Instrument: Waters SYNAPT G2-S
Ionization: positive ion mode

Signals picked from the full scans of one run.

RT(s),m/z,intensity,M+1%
815,115.848,5.4e2,-
815,182.646,5.3e2,-
815,115.853,5.0e2,-
815,182.834,4.8e2,-
815,182.871,4.7e2,-
818,115.627,6.0e2,-
818,299.109,5.0e2,-
825,299.151,6.1e2,-
827,313.138,5.7e2,-
829,283.128,7.0e2,-
830,297.143,3.3e4,15
830,236.149,1.0e3,16
830,306.304,5.1e2,-
833,124.024,8.2e2,-
835,126.055,5.6e2,-
836,156.065,6.2e2,-
837,758.217,2.2e3,68
839,832.236,2.3e3,-
839,833.237,2.1e3,69
839,486.500,1.0e3,35
839,836.232,5.5e2,29
840,285.333,5.5e2,-
843,514.532,2.2e3,40
861,686.196,6.8e2,-
865,684.199,1.7e3,-
877,751.228,6.4e2,28
878,687.199,5.8e2,30
879,550.626,1.8e3,52
882,759.217,1.2e3,-
882,536.163,5.3e2,50
883,515.537,6.7e2,-
883,124.087,5.0e2,-
884,760.216,1.2e3,-
885,686.198,1.2e3,-
885,832.237,1.0e3,-
887,834.234,6.9e2,-
889,551.628,8.3e2,-
893,685.200,1.4e3,-
894,486.503,8.0e2,-
900,684.199,2.2e3,-
